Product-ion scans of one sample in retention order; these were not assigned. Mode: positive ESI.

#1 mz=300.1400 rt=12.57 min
283.1400 100
215.0387 52
281.9823 36
263.1789 27
272.0894 22
258.2162 20
254.0849 20
122.9226 19
205.1588 17
224.1698 15
226.1084 14
264.0939 12
180.0817 11
200.1027 11
124.9215 10
222.2099 10
113.1228 10
199.1660 9
212.0846 9
141.9965 7
207.1746 7
239.1090 7

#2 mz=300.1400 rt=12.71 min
283.1813 100
209.1050 40
241.1170 14
254.2952 12
200.1960 11
239.7814 11
185.1732 10
118.0191 10
204.0353 9
257.2981 8
268.2742 8
206.0325 8
101.0316 8
207.9452 7
155.1205 7
265.2856 6
110.0959 5
204.9391 5
284.1090 5
238.7904 4
159.0425 4

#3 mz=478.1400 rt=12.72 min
460.8597 100
459.3680 22
429.1067 15
418.4070 7
349.1809 6
347.2225 5
357.1205 5
419.2954 5

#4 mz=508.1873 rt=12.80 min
459.0709 100
237.0392 37
489.3937 12
490.3765 11
311.0241 5
491.2392 5

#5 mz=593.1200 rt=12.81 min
163.0604 100
400.9841 50
371.0648 45
237.0792 31
149.0448 23
181.0711 18
418.9945 15
221.0842 12
281.0505 9
355.0693 8
489.0570 7
415.0364 7
297.0461 6
299.0605 5
285.0090 5
104.1068 4

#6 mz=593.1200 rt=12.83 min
371.1736 100
163.0651 72
488.9965 40
584.8734 38
575.4158 28
574.5294 18
508.0720 12
458.8075 11
132.9964 9
149.0887 7
557.6484 7
535.3040 6
237.0508 6
533.4136 5
415.1230 5
576.4183 5
445.1419 5
281.1528 5
551.3694 5
355.1644 5
245.0905 4
531.5228 4

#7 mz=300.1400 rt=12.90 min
283.1937 100
282.1275 70
240.1341 29
254.2279 13
226.1927 12
258.0871 11
196.0741 11
158.0144 9
218.8542 8
127.9974 7
125.9187 7
237.2473 6
139.0660 5
175.2078 5
176.0822 5
122.9258 4
199.1536 4

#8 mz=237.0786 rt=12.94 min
219.1899 100
104.0793 47
177.0884 18
179.1832 14
195.1031 9
191.1341 7
220.0207 7
113.1528 6
201.0975 4

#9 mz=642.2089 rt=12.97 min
355.0695 100
237.0795 48
281.0503 22
285.0094 19
341.0168 18
359.0269 14
299.0602 13
223.0636 10
149.0453 8
267.0002 7
429.0879 6
493.0386 4
108.0417 4
227.9267 4
146.0000 4

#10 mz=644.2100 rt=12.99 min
595.1132 100
373.0851 36
594.4456 32
447.0675 28
357.0768 28
609.2496 15
371.0957 14
223.1490 13
355.0643 13
372.1569 12
356.1446 8
608.5825 6
445.0535 6
579.0634 6
446.1391 5
224.0738 4

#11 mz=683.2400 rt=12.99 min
665.5724 100
598.0761 83
598.9000 72
627.4232 67
625.1786 46
655.4115 26
339.0485 25
371.2374 24
547.1216 24
609.5889 23
620.6265 22
611.4001 18
356.0385 17
522.8790 17
643.5483 17
651.1281 17
438.3642 16
623.0925 16
642.1434 15
489.5171 15
641.2652 14
593.6126 14

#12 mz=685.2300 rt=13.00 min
668.4512 100
667.4886 76
570.4863 40
625.4166 24
600.2083 21
459.4503 17
626.4665 16
627.6202 15
676.9011 14
549.7353 14
393.1804 13
497.1760 12
587.4119 11
649.4265 10
557.3804 10
407.2443 9
489.3419 9
386.4415 9
517.5258 8
265.2332 8
311.1654 8
502.1789 7

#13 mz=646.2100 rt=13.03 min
597.0322 100
373.0420 29
611.1069 24
357.0254 22
375.0828 20
359.0506 16
374.1287 16
449.1457 15
447.0945 14
358.1144 11
356.0365 9
371.0252 8
372.2578 7
628.4889 7
448.1608 6
581.0930 5
595.9515 5
580.4106 5
224.1721 5

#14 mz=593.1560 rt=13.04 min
355.0001 100
371.0271 34
584.9509 19
162.9452 12
575.4080 12
574.4582 9
576.5781 7
577.1918 7
584.2804 5
488.9967 5

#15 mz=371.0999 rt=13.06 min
285.0094 100
355.0695 92
266.9987 58
281.0506 11
299.0609 6
149.0449 6

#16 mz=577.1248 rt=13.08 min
221.0839 100
149.0446 61
355.0699 60
281.0508 59
400.9851 55
299.0616 41
239.0950 27
415.0376 24
285.0085 24
147.0655 15
418.9939 15
267.0002 15
344.9749 13
326.9632 10
225.0410 9
493.0658 7
338.1089 6
405.4930 5
474.5781 5
418.1941 5
236.0036 5
101.9511 5

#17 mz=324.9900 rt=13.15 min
324.9861 100
309.9607 1

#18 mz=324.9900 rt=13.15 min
307.1436 100
306.1772 28
265.0790 25
267.1426 24
279.2455 16
236.9815 15
251.0844 15
253.1878 13
137.0251 13
283.0788 11
282.3041 10
123.0158 10
293.2269 10
209.0103 9
289.1814 8
178.8877 7
207.0514 7
139.1180 7
291.2508 7
234.8250 6
308.2204 6
247.0777 6

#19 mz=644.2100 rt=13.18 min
595.0884 100
373.0875 38
357.0827 33
447.1362 25
371.0088 24
355.1116 22
594.4058 19
609.1477 16
225.0098 14
372.1751 10
445.0789 10
356.0310 8
579.1425 8
223.2020 7
446.3545 7
626.4210 4

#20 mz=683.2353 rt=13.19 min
665.3697 100
598.0233 67
627.2852 60
599.1135 48
609.3277 47
623.4490 47
645.0414 34
595.5137 32
535.2937 31
666.3328 28
553.3394 24
559.3998 23
647.1290 22
594.7401 22
397.2219 20
625.3021 19
648.2550 18
453.2981 17
381.1049 17
461.2462 16
568.3854 15
655.7505 15

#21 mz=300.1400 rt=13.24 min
283.1829 100
282.1342 46
200.0973 20
135.0657 19
214.8519 15
94.0320 8
210.1617 7
267.1909 7
268.2320 7
185.1274 6
180.1541 6
283.9733 6
224.1840 6
218.1868 6
265.2817 6
194.0159 5
254.2180 4

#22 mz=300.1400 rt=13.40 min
283.1431 100
240.1241 33
241.1227 33
138.0845 16
208.0394 16
268.3104 15
116.0060 12
225.2013 12
269.3091 11
127.9739 11
200.1339 10
169.0257 9
257.0440 9
283.7915 9
258.0011 9
226.1736 8
265.2935 8
164.1313 8
198.1802 7
264.1789 7
107.0107 7
247.2545 6

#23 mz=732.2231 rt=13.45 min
184.0728 100
237.0780 37
355.0734 34
133.0854 20
539.0504 20
402.4374 19
698.5389 18
161.0178 18
537.6444 17
296.0931 15
439.1423 15
218.7798 15
129.1514 14
297.3451 14

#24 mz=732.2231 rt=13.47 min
237.0157 100
683.0701 81
697.1981 65
355.1207 62
429.0377 57
371.0882 57
714.5413 36
651.0984 31
715.5316 25
682.3657 25
311.0836 24
673.5046 19
672.4631 17
647.2504 16
713.5905 16
535.0746 11
461.0629 11
637.2604 11
281.0750 10
503.0609 10
696.4415 9
671.3231 9

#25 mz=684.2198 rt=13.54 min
578.9554 100
634.9506 54
561.0141 37
667.4852 22
562.9799 13
633.8806 10
429.0399 8
569.5012 7
666.6616 6
598.8930 5
415.2099 5
665.8838 5
371.1724 5
357.0799 4

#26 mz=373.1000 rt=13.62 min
357.0672 100
287.0066 88
268.9960 44
285.0095 24
286.0097 15
266.9987 10
283.0481 9
301.0577 6
268.0004 6
341.0366 5

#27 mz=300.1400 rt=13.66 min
283.1680 100
282.1880 57
258.1310 21
168.0481 13
240.2221 12
210.0908 11
267.1101 10
264.2073 10
237.1975 9
261.8726 9
198.9714 7
214.2465 7
254.8805 7
169.1569 6
254.1469 6
212.2245 6
182.1181 5
242.0052 5
105.9951 4
222.1567 4
128.0663 4

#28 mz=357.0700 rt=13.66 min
357.0674 100
287.0066 48
268.9958 28
285.0098 15
286.0098 14
266.9984 9
267.9988 8
270.9749 2
341.0377 2

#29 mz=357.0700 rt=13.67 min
268.9302 100
266.9185 37
287.0105 28
340.9840 16
267.9934 12
270.9414 11
339.1167 9
285.1102 8
286.0531 7
283.1615 5
209.0750 5
311.0855 5
296.2090 4

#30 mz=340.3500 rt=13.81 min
323.2454 100
305.2335 49
322.2566 16
304.3472 7
340.3531 6

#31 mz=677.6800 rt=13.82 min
184.0731 100
328.8326 24
357.1471 18
343.1324 17
672.5374 8
236.1340 8
206.9073 7
114.0018 7
320.8540 6
176.9519 6
111.9647 6
101.0540 6

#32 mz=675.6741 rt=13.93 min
184.0730 100
185.0768 28
186.0775 13

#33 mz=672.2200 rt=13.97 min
237.0792 100
355.0695 81
327.0926 25
163.0603 25
311.0976 23
281.0507 22
221.0842 18
415.0365 15
299.0612 13
400.9838 7
149.0448 7
239.0949 5
489.0541 5
401.1109 5
181.0710 4

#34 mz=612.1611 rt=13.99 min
355.0692 100
281.0507 77
223.0634 57
299.0611 52
225.0425 17
285.0092 9
297.0817 8
207.0318 7
266.9985 6

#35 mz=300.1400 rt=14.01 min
283.2829 100
282.1344 85
237.2452 20
241.2585 15
212.1189 13
281.3018 13
169.1869 13
175.1800 12
268.3019 10
280.0772 10
200.0224 10
257.2601 9
240.0174 8
122.9002 5
258.2609 5
255.2967 5
264.2204 5
224.0435 5

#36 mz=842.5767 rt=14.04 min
782.5337 100
824.6141 77
825.5721 55
792.9868 41
761.5172 38
793.9133 33
705.2562 32
757.5399 31
325.2524 25
699.2341 23
823.3047 21
796.5591 21
456.2928 20
773.5659 18
303.0502 17
765.6789 16
408.3526 14
478.0282 14
712.4211 14
721.2681 13
756.9267 13
806.2589 13

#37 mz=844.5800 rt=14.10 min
502.4732 100
785.3628 79
264.2408 74
520.4612 73
788.2749 53
682.5496 43
759.1295 34
786.3839 33
826.3701 32
644.2963 27
457.3603 21
827.1722 20
732.2819 19
661.4294 15
760.1920 15
211.0093 13
510.3508 12
755.5919 12
584.4191 11
807.1577 11
809.7835 10
444.2404 9

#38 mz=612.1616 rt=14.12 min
355.0693 100
223.0635 76
281.0508 75
299.0612 47
225.0427 20
285.0095 9
297.0817 8
207.0321 8
266.9984 4

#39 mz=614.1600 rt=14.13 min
357.0672 100
223.0636 68
281.0507 62
355.0692 58
283.0483 51
301.0588 34
225.0581 34
299.0599 29
224.0633 28
356.0694 28
282.0510 27
300.0605 14
237.0793 10
285.0087 8
227.0378 7
287.0092 6
207.0325 6
133.0864 6
268.9982 5
149.0456 5
297.0811 4

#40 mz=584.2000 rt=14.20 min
237.0791 100
239.0756 58
238.0795 32
313.0954 6
311.0971 6

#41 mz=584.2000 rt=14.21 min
535.1121 100
237.0505 21
239.0547 13
534.2813 9
238.0664 8
373.0670 5

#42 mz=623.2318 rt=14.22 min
567.3491 100
511.2773 24
534.7037 14
605.4902 12
604.5312 9
562.9249 8
560.7881 7
614.8572 7
564.5320 7
606.4440 6
313.2083 6
487.3005 5
411.2967 5
493.3525 5
357.2207 5
401.2477 5
587.2542 5
565.2423 4
566.7302 4
261.0772 4
535.3772 4
503.2049 4

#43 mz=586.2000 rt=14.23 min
239.0758 100
237.0793 66
238.0799 43
240.0773 23
241.0726 16
313.0957 7

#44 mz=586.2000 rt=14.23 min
537.0908 100
239.0363 18
536.3526 15
237.0169 10
238.0552 8
240.0372 5
241.0511 5

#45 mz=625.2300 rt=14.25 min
568.1568 100
507.0564 69
607.3327 58
387.2894 35
590.2565 35
467.1815 29
556.1210 27
314.3183 26
475.0310 25
549.4680 25
606.4988 24
247.2454 23
487.3552 23
211.1171 22
537.1040 22
200.0316 21
477.3991 20
445.1798 20
525.3036 20
329.1019 19
341.3923 19
295.1062 18

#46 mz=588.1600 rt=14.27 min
539.0774 100
239.0127 15
538.1722 11
241.0454 9
240.0368 8
537.1302 6

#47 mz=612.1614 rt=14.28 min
355.0693 100
223.0635 80
281.0507 69
299.0611 47
225.0425 21
285.0088 8
207.0312 7
297.0824 7

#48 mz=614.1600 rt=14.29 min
357.0679 100
223.0633 86
281.0505 72
355.0700 64
283.0483 54
299.0605 47
225.0592 34
301.0573 32
282.0516 31
356.0692 30
300.0613 25
224.0644 24
297.0832 10
567.3298 9
139.0372 8
418.3954 8
344.8737 7
100.8768 7
347.9594 7
141.0663 6

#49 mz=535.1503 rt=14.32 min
237.0792 100
239.0758 55
313.0952 39
311.0978 29
238.0796 26
312.0998 14
163.0601 14
225.0424 12
221.0845 10
343.0148 8
227.0387 8
223.0803 7
241.0374 6
207.0313 6
226.0436 5
357.0669 5
149.0446 4

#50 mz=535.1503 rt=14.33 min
236.9919 100
238.9805 67
237.9869 36
311.0254 16
313.0441 15
311.9900 9

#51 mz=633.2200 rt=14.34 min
615.5732 100
573.4696 84
563.0377 65
475.0127 51
616.5720 37
614.7906 33
547.9601 30
401.1014 28
575.3993 25
286.9829 24
306.9102 23
571.3823 20
341.0670 20
499.4404 19
503.2933 19
557.3091 18
501.3916 17
577.3101 14
515.4586 14
471.2758 14
385.2897 13
411.2198 13

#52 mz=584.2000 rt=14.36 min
237.0792 100
239.0756 54
238.0797 32
313.0952 6
311.0973 5

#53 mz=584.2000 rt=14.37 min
534.9838 100
237.0355 19
239.0218 12
238.0516 7
373.1244 5

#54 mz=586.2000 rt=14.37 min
239.0755 100
237.0790 71
238.0795 41
240.0766 24
241.0719 15
313.0944 9

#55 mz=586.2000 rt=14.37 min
537.0803 100
239.0110 18
536.3595 14
237.0107 10
237.9980 8
375.0379 5
241.0837 5
535.3399 4

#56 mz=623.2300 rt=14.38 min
567.2215 100
313.2053 56
614.5870 46
605.5403 43
549.1222 34
523.6287 31
367.3838 29
289.3345 27
183.0271 26
131.1360 22
169.0379 22
563.3552 21
565.1483 20
401.4766 20
399.2714 19
171.0751 19
273.7173 18
479.2845 18
154.8619 17
533.5557 16
330.2064 15
560.6973 13

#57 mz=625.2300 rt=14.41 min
607.5814 100
314.3149 79
590.0564 63
541.2611 55
313.3536 50
562.2921 46
608.3538 43
166.9765 42
368.2639 40
563.3586 33
211.1502 30
565.1979 28
284.0919 27
199.1232 26
531.1801 26
606.5182 25
534.4750 25
535.7779 24
173.1650 24
524.7476 24
282.3469 20
616.2947 20

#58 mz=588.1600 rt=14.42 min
539.1787 100
538.5234 27
239.0574 19
241.0889 13
240.0044 13
537.3907 7
238.1632 7
570.4469 7
569.3758 5
237.0181 4

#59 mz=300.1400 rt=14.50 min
283.0918 100
282.1968 39
259.0492 17
228.0992 17
168.0819 13
202.0294 10
237.1073 9
254.3131 8
131.0258 8
239.1917 7
246.0557 7
136.9941 7
245.0067 6
114.1071 5
200.0550 5
164.8158 5
255.1512 4
163.7933 4
155.1855 4

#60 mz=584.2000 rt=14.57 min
237.0793 100
239.0758 55
238.0797 30
313.0949 7
311.0978 6

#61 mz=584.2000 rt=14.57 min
535.0242 100
237.0115 17
239.0160 11
238.0662 8

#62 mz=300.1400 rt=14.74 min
283.0093 100
282.2938 65
99.0185 32
240.1835 25
258.8884 23
264.0623 23
209.0701 21
149.1813 17
135.1320 17
167.9374 16
258.2164 16
265.2503 12
271.1534 11
190.0888 11
204.1328 10
222.2816 10
165.0358 9
240.9201 9
244.2736 7
142.0657 7
114.0838 7
166.1236 7

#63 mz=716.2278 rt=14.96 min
355.0695 100
237.0792 61
341.0173 46
359.0281 32
281.0509 25
285.0094 24
429.0877 17
299.0611 16
266.9987 14
223.0636 14
149.0447 9
225.0425 7
371.1008 6
221.0840 5

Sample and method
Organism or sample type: Homo sapiens
Instrument: LTQ Velos ETD
Sample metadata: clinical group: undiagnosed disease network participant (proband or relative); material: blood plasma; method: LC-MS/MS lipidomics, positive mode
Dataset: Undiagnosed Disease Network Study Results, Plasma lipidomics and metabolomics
